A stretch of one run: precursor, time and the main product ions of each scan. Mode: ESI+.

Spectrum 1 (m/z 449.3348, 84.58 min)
# Intense (30-100%)
290.127, 291.266, 431.402
# Moderate (5-30%)
142.127, 143.167, 151.118, 289.066, 307.307, 308.298, 309.258, 331.239, 361.340, 389.430, 391.435, 413.422, 432.306, 433.231, 440.938

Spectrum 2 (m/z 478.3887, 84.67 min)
# Intense (30-100%)
360.837, 419.851
# Moderate (5-30%)
263.900, 304.904, 322.913
# Faint (0-5%)
95.086, 109.101, 123.116, 133.967, 167.992, 171.835, 222.816, 314.201, 367.012, 418.857, 437.863, 460.376, 471.498

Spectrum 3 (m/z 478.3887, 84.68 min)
# Intense (30-100%)
460.384, 461.350
# Moderate (5-30%)
348.209, 391.400, 404.329, 415.474, 418.062, 420.495, 421.187, 435.262, 436.398, 442.492, 443.383
# Faint (0-5%)
361.053, 393.367, 394.129, 437.010, 469.784

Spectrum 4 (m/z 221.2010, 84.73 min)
# Intense (30-100%)
165.143, 203.154
# Moderate (5-30%)
118.119, 122.092, 143.101, 149.139, 151.196, 159.065, 161.089, 164.149, 177.114, 179.232, 180.103, 183.130, 193.161, 204.956
# Faint (0-5%)
95.096, 185.123

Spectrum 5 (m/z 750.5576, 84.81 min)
# Intense (30-100%)
626.827, 732.751
# Moderate (5-30%)
364.386, 387.019, 390.290, 392.317, 486.522, 652.737, 662.704, 663.633, 676.332, 690.643, 692.788, 715.238, 716.158, 717.051, 718.692, 733.781

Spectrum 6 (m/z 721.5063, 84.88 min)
# Intense (30-100%)
661.415, 702.853, 703.778, 704.725
# Moderate (5-30%)
184.157, 459.391, 559.457, 571.482, 574.787, 595.449, 597.700, 636.296, 645.805, 647.710, 660.020, 663.613, 685.637, 686.616

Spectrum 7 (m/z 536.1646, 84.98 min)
# Intense (30-100%)
149.044, 281.050, 299.061, 415.035
# Moderate (5-30%)
167.055, 221.083, 223.063, 239.094, 341.017, 344.975, 359.027, 417.856, 476.868, 503.105
# Faint (0-5%)
297.081, 320.918, 326.964, 451.862

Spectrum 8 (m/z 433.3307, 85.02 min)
# Intense (30-100%)
98.984
# Moderate (5-30%)
208.952, 210.949
# Faint (0-5%)
149.021

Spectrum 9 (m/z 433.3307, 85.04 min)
# Intense (30-100%)
275.113, 289.133, 320.953, 323.000, 415.472
# Moderate (5-30%)
99.105, 127.109, 141.101, 149.047, 209.029, 210.971, 293.211, 307.330, 318.983, 321.956, 324.042, 375.229, 416.340

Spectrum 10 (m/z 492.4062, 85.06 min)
# Intense (30-100%)
447.374, 474.476, 475.375
# Moderate (5-30%)
269.206, 343.278, 404.241, 405.302, 430.299, 432.348, 433.318, 434.314, 435.179, 446.404, 448.283, 457.286, 473.832, 483.650, 484.484

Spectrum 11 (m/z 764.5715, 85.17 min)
# Intense (30-100%)
704.697, 746.745
# Moderate (5-30%)
184.071, 420.205, 429.302, 501.588, 507.321, 579.754, 593.597, 623.596, 672.248, 679.409, 687.536, 705.526, 706.727, 718.851, 720.571, 747.858

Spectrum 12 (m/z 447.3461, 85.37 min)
# Intense (30-100%)
141.067, 289.156
# Moderate (5-30%)
85.111, 99.102, 307.180, 431.096
# Faint (0-5%)
149.007, 429.527

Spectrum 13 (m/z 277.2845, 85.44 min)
# Intense (30-100%)
132.109, 146.107
# Moderate (5-30%)
259.184
# Faint (0-5%)
146.892, 203.188, 221.186, 235.245, 260.181, 277.281

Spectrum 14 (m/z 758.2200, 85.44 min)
# Intense (30-100%)
184.073, 281.050, 299.061, 355.069, 359.027, 415.035
# Moderate (5-30%)
149.044, 167.055, 221.084, 225.042, 239.094, 341.017, 344.975, 429.087, 503.105
# Faint (0-5%)
285.009, 295.104, 475.003

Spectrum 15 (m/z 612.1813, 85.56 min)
# Intense (30-100%)
149.044, 221.083, 285.009, 287.005, 355.068, 356.069, 357.066
# Moderate (5-30%)
167.055, 223.080, 239.094, 241.090, 281.050, 286.008, 299.061, 301.058, 402.982, 417.033, 420.991

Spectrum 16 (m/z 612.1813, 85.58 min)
# Intense (30-100%)
355.111, 356.116, 357.094
# Moderate (5-30%)
281.102, 373.124, 579.194, 593.546, 594.566, 595.421
# Faint (0-5%)
221.062, 266.999, 283.172, 371.162, 527.365, 552.445

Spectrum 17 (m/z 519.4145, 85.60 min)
# Intense (30-100%)
501.470
# Moderate (5-30%)
193.204, 281.264, 371.256, 431.425, 434.328, 435.329, 443.465, 445.439, 459.549, 460.401, 461.343, 491.752, 502.444, 503.242
# Faint (0-5%)
327.092, 417.383, 458.717

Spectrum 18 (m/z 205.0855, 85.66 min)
# Intense (30-100%)
149.148, 187.145
# Moderate (5-30%)
131.125, 133.099, 145.164, 151.174, 157.151, 161.175, 163.168, 164.063, 188.171
# Faint (0-5%)
95.057, 146.964

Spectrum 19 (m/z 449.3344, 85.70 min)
# Intense (30-100%)
141.175, 142.180, 289.138, 290.181, 291.149, 389.332, 431.448
# Moderate (5-30%)
99.053, 307.305, 308.223, 309.242, 337.236, 375.301, 391.472, 393.319, 413.382, 432.305, 433.177

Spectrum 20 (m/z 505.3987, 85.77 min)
# Intense (30-100%)
487.439
# Moderate (5-30%)
281.142, 283.098, 343.153, 373.367, 411.378, 417.186, 431.378, 445.464, 447.258, 461.448, 469.561, 488.384, 497.092
# Faint (0-5%)
221.142, 333.352, 357.350, 463.267

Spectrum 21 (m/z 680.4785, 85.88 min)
# Intense (30-100%)
624.582, 662.561, 663.525
# Moderate (5-30%)
325.333, 548.620, 575.719, 593.763, 595.123, 595.971, 618.437, 620.646, 621.483, 622.564, 623.570, 635.416, 645.789, 648.547, 669.491

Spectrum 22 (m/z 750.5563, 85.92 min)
# Intense (30-100%)
626.646, 732.617, 733.751
# Moderate (5-30%)
183.935, 364.364, 369.326, 386.762, 390.367, 579.609, 662.525, 665.619, 690.670, 692.652, 694.608, 707.109, 707.795, 715.560, 720.878

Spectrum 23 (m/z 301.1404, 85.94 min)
# Intense (30-100%)
171.177, 196.813, 241.224, 245.240, 259.261, 265.185, 283.305, 284.297
# Moderate (5-30%)
145.179, 153.088, 171.875, 189.178, 193.206, 215.026, 228.262, 242.089, 248.228, 281.244

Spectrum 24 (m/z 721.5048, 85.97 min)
# Intense (30-100%)
184.073
# Moderate (5-30%)
133.852, 185.077, 191.011, 239.742, 271.105, 297.879, 324.290, 371.165, 560.767
# Faint (0-5%)
95.033, 191.001

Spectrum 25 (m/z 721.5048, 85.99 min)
# Intense (30-100%)
661.676, 702.871, 703.829, 704.764
# Moderate (5-30%)
439.415, 441.343, 461.382, 475.414, 483.355, 559.664, 574.565, 633.744, 645.572, 647.710, 660.888, 663.844, 677.916, 685.779

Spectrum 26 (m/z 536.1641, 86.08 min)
# Intense (30-100%)
149.044, 281.050, 299.061, 415.035
# Moderate (5-30%)
167.055, 221.083, 223.063, 239.094, 341.016, 344.975, 359.027, 417.856, 476.868, 503.105
# Faint (0-5%)
225.042, 320.918, 326.964, 451.860

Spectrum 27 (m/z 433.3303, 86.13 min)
# Intense (30-100%)
98.984
# Moderate (5-30%)
208.952, 210.949
# Faint (0-5%)
149.022

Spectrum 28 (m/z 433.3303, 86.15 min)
# Intense (30-100%)
275.236, 289.206, 320.966, 323.002
# Moderate (5-30%)
85.115, 127.105, 141.133, 149.022, 209.061, 211.023, 293.195, 307.289, 319.038, 322.030, 373.342, 375.395, 415.393, 416.312

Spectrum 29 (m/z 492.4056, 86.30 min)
# Intense (30-100%)
447.416, 474.449, 475.424
# Moderate (5-30%)
317.161, 391.482, 405.362, 417.101, 419.226, 429.494, 431.792, 432.439, 433.436, 434.394, 456.357, 464.536, 476.216, 483.190, 484.170

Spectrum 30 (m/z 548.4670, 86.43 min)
# Intense (30-100%)
475.487, 530.495, 531.481
# Moderate (5-30%)
419.370, 447.529, 463.330, 471.369, 488.514, 489.454, 490.474, 505.333, 506.421, 512.612, 513.399, 520.500, 529.734, 533.385, 539.720

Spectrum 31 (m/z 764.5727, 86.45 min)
# Intense (30-100%)
704.643, 746.624, 747.839
# Moderate (5-30%)
435.381, 480.454, 507.232, 579.810, 590.590, 623.721, 646.738, 676.574, 678.169, 688.160, 702.665, 705.767, 706.722, 723.100, 729.895

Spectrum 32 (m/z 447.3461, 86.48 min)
# Intense (30-100%)
141.060, 289.110
# Moderate (5-30%)
85.088, 99.070, 307.166, 431.149
# Faint (0-5%)
149.060, 287.845, 429.484

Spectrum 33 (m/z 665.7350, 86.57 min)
# Intense (30-100%)
609.489, 647.796
# Moderate (5-30%)
352.413, 552.531, 553.461, 608.539, 630.653, 646.866, 648.751
# Faint (0-5%)
311.334, 577.375, 605.548, 607.497, 610.407

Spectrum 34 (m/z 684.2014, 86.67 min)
# Intense (30-100%)
149.044, 221.083, 225.042, 285.009, 341.016, 359.027, 552.605
# Moderate (5-30%)
132.138, 167.055, 223.063, 239.094, 281.050, 296.330, 299.061, 324.986, 355.068, 400.984, 418.995

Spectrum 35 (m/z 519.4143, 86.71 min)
# Intense (30-100%)
459.466, 501.439
# Moderate (5-30%)
271.280, 281.116, 327.277, 363.367, 371.273, 387.285, 431.469, 443.387, 445.356, 447.471, 461.321, 475.408, 477.393, 483.518, 502.474, 503.227

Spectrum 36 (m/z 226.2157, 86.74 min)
# Intense (30-100%)
86.104, 166.091, 167.165
# Moderate (5-30%)
141.118, 150.116, 168.191, 184.230, 208.201, 209.162
# Faint (0-5%)
99.120, 127.089, 136.137, 142.171, 192.202, 194.161

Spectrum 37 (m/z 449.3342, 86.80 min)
# Intense (30-100%)
141.098, 142.057, 289.058, 290.180, 291.202, 431.329
# Moderate (5-30%)
99.121, 143.031, 308.273, 309.333, 329.362, 361.444, 389.426, 390.166, 391.430, 413.437, 432.317, 433.266

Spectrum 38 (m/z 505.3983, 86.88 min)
# Intense (30-100%)
445.401, 487.419
# Moderate (5-30%)
253.141, 281.156, 283.106, 343.086, 393.133, 417.335, 421.350, 431.259, 446.674, 447.421, 461.559, 463.438, 469.480, 470.659, 488.386, 496.989

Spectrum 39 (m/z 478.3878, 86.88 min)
# Intense (30-100%)
322.913, 360.837, 419.851
# Moderate (5-30%)
263.900, 304.904
# Faint (0-5%)
102.128, 109.100, 111.116, 160.996, 167.992, 176.903, 281.911, 287.699, 357.411, 425.947, 428.693, 437.858, 452.200

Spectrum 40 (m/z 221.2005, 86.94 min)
# Intense (30-100%)
203.154
# Moderate (5-30%)
104.072, 137.066, 147.143, 161.013, 163.145, 165.110, 175.168, 179.128, 185.002, 193.245
# Faint (0-5%)
118.100, 135.076, 138.966, 178.164, 183.065, 189.092, 204.231

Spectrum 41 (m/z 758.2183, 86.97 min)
# Intense (30-100%)
184.073, 281.050, 299.061, 355.068, 359.027, 415.035
# Moderate (5-30%)
149.044, 167.055, 221.083, 225.042, 239.094, 341.017, 429.087, 503.102
# Faint (0-5%)
285.009, 344.975, 475.001

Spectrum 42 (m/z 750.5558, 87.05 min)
# Intense (30-100%)
364.383, 626.800, 689.866, 732.840
# Moderate (5-30%)
387.103, 390.389, 615.906, 631.529, 632.881, 663.670, 665.664, 668.722, 676.740, 692.860, 706.872, 714.678, 733.791, 742.068

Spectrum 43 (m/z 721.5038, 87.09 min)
# Intense (30-100%)
595.477, 661.593, 702.910, 703.837, 704.734
# Moderate (5-30%)
450.115, 547.442, 573.601, 590.049, 591.620, 606.621, 633.209, 636.292, 645.598, 647.498, 663.668, 677.588, 685.894

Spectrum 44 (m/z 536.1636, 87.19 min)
# Intense (30-100%)
149.044, 281.050, 299.061, 415.035
# Moderate (5-30%)
167.055, 221.083, 223.063, 239.094, 341.016, 344.975, 359.027, 417.856, 476.869, 503.106
# Faint (0-5%)
320.919, 326.965, 358.844, 451.862

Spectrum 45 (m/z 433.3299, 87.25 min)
# Intense (30-100%)
141.159, 275.103, 289.165, 320.992, 322.948, 415.430
# Moderate (5-30%)
85.119, 99.108, 127.006, 149.069, 208.977, 211.060, 293.220, 307.319, 319.030, 323.971, 345.131, 416.445

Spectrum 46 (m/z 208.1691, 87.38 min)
# Intense (30-100%)
208.169
# Faint (0-5%)
166.158

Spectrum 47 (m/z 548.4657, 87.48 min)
# Intense (30-100%)
93.888, 93.972, 94.062, 100.861, 120.995, 133.085, 175.096, 177.211, 201.979, 233.993, 247.975, 257.248
# Moderate (5-30%)
116.901, 431.694

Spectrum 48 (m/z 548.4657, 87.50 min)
# Intense (30-100%)
475.473, 530.569, 531.512
# Moderate (5-30%)
463.312, 471.274, 487.352, 488.421, 489.582, 490.506, 491.353, 503.555, 504.567, 512.407, 513.395, 514.402, 532.454, 538.954, 540.064

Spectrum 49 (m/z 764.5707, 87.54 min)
# Intense (30-100%)
704.646, 746.684, 747.866
# Moderate (5-30%)
255.251, 381.432, 576.617, 586.666, 603.661, 623.775, 648.180, 664.760, 677.686, 679.553, 689.190, 728.786, 729.770, 745.690, 755.565

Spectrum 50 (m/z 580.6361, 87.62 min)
# Intense (30-100%)
562.733, 563.830
# Moderate (5-30%)
312.326, 520.601, 521.433, 572.208

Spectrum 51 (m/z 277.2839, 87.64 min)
# Intense (30-100%)
132.132, 146.176
# Moderate (5-30%)
203.207, 259.220
# Faint (0-5%)
235.285

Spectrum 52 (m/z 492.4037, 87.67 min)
# Intense (30-100%)
432.470, 447.442, 474.450, 475.334
# Moderate (5-30%)
329.246, 343.290, 388.184, 392.660, 405.412, 407.326, 416.291, 419.307, 433.322, 434.387, 446.524, 457.230, 476.171, 484.102

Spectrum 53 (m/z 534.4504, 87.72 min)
# Intense (30-100%)
474.236, 516.465, 517.488
# Moderate (5-30%)
255.172, 269.088, 385.237, 415.872, 446.462, 447.515, 449.190, 460.521, 461.670, 475.192, 476.199, 491.414, 499.468, 506.456, 518.387

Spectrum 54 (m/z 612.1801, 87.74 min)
# Intense (30-100%)
355.069, 356.069, 357.066
# Moderate (5-30%)
149.044, 221.083, 223.080, 239.094, 241.090, 281.051, 285.009, 286.009, 287.006, 299.060, 300.061, 301.057, 402.981, 417.033, 420.991

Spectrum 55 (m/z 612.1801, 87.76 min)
# Intense (30-100%)
355.119, 356.119, 357.127
# Moderate (5-30%)
283.163, 373.149, 579.173, 594.559, 595.390
# Faint (0-5%)
221.158, 223.050, 281.088, 282.129, 358.027, 371.155, 372.206, 552.453, 554.523, 593.656

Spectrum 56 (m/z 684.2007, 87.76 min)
# Intense (30-100%)
149.044, 221.083, 225.042, 285.009, 341.016, 359.027, 552.605
# Moderate (5-30%)
132.138, 167.055, 223.062, 239.094, 281.050, 296.329, 299.061, 324.985, 355.068, 400.984, 418.993

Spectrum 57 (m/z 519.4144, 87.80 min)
# Intense (30-100%)
501.441, 502.384
# Moderate (5-30%)
281.179, 311.278, 313.183, 387.150, 431.374, 443.420, 445.329, 457.487, 458.382, 459.496, 461.338, 476.335, 483.431, 484.397, 491.511, 503.240

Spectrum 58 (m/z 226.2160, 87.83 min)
# Intense (30-100%)
166.141, 167.183
# Moderate (5-30%)
141.166, 150.124, 168.076, 184.185, 208.176, 209.158
# Faint (0-5%)
122.165, 154.190, 165.136, 169.186, 180.222, 193.218

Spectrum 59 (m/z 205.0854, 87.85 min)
# Intense (30-100%)
149.172, 187.168
# Moderate (5-30%)
132.996, 135.164, 142.927, 147.083, 161.096, 161.968, 163.108, 164.078, 188.074
# Faint (0-5%)
107.050, 123.147, 145.068

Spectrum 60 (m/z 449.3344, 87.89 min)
# Intense (30-100%)
141.131, 290.246, 291.208, 431.386
# Moderate (5-30%)
289.155, 307.311, 308.304, 309.336, 319.286, 364.314, 389.174, 389.988, 391.282, 403.459, 407.431, 413.504, 432.381, 433.219

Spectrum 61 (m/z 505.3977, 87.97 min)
# Intense (30-100%)
487.488
# Moderate (5-30%)
281.159, 282.099, 283.175, 285.052, 403.425, 428.447, 429.399, 430.311, 431.289, 445.389, 447.503, 459.484, 461.528, 469.467, 488.451, 489.132, 497.185

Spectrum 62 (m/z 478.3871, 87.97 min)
# Intense (30-100%)
322.914, 360.838, 419.851
# Moderate (5-30%)
263.901, 304.903, 418.858
# Faint (0-5%)
102.126, 107.968, 109.101, 149.134, 264.911, 279.755, 359.839, 437.863, 454.048, 459.673

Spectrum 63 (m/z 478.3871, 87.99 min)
# Intense (30-100%)
460.422, 461.444
# Moderate (5-30%)
309.301, 379.307, 391.425, 393.367, 394.383, 419.358, 420.110, 421.446, 432.095, 433.522, 435.446, 443.371, 447.542, 459.487, 462.379, 469.293

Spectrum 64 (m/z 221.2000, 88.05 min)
# Intense (30-100%)
203.216
# Moderate (5-30%)
109.110, 125.117, 149.139, 150.105, 151.111, 161.120, 161.959, 163.177, 165.049, 177.106, 179.090, 193.044, 204.209
# Faint (0-5%)
137.171, 147.081, 153.108, 206.252

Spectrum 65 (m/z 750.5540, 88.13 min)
# Intense (30-100%)
390.422, 732.743, 733.631
# Moderate (5-30%)
364.293, 387.233, 607.364, 620.598, 626.835, 632.939, 663.991, 665.298, 676.845, 690.761, 692.717, 706.641, 714.687, 715.740, 717.454

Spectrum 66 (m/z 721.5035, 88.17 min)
# Intense (30-100%)
595.501, 661.644, 702.831, 703.669
# Moderate (5-30%)
589.581, 590.794, 596.528, 620.888, 633.588, 647.712, 660.605, 663.750, 675.674, 685.006, 685.794, 686.744, 689.495, 704.510

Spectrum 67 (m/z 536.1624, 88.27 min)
# Intense (30-100%)
149.044, 281.050, 299.061, 415.035
# Moderate (5-30%)
167.055, 221.083, 223.063, 239.094, 341.016, 344.975, 359.027, 417.856, 476.868, 503.105
# Faint (0-5%)
225.042, 320.918, 326.964, 451.862

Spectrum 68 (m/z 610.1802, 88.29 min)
# Intense (30-100%)
285.009, 355.068
# Moderate (5-30%)
149.044, 167.055, 221.083, 239.094, 281.050, 296.330, 297.333, 299.061, 344.975, 352.392, 353.396, 400.983, 415.035, 418.993, 591.661
# Faint (0-5%)
266.998

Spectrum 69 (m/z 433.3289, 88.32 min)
# Intense (30-100%)
275.143, 289.245, 320.989, 323.008, 415.441
# Moderate (5-30%)
127.135, 141.142, 149.098, 208.967, 211.040, 293.222, 307.263, 319.077, 322.075, 323.956, 345.148, 373.339, 416.418

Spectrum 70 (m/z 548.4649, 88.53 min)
# Intense (30-100%)
102.097, 133.085, 151.908, 185.082, 262.289, 350.101, 372.287, 394.369, 398.365, 400.838

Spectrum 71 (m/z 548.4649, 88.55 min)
# Intense (30-100%)
475.543, 530.427, 531.544
# Moderate (5-30%)
380.392, 417.447, 460.367, 463.210, 470.540, 471.419, 474.697, 487.452, 488.501, 489.435, 490.299, 491.315, 513.449, 514.563, 539.504

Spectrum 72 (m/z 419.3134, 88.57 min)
# Intense (30-100%)
127.079, 275.173, 293.164, 401.373
# Moderate (5-30%)
85.058, 149.099, 167.024, 261.185, 289.304, 345.326, 359.227, 361.393, 383.372, 402.435
# Faint (0-5%)
329.277, 341.256, 363.326, 378.155

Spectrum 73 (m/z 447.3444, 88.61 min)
# Intense (30-100%)
141.069, 289.185, 307.181
# Moderate (5-30%)
99.080, 431.179
# Faint (0-5%)
148.984

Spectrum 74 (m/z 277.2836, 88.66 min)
# Intense (30-100%)
132.118, 146.175
# Moderate (5-30%)
259.261
# Faint (0-5%)
203.087, 221.157, 235.212, 260.279

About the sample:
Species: Homo sapiens
Mass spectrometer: LTQ Orbitrap Velos
Study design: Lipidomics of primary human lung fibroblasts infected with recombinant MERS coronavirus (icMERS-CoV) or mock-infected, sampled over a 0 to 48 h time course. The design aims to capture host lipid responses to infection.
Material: primary lung fibroblasts
Time: 12 h
Method: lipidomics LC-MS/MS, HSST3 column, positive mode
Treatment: icMERS-CoV infection
Dataset: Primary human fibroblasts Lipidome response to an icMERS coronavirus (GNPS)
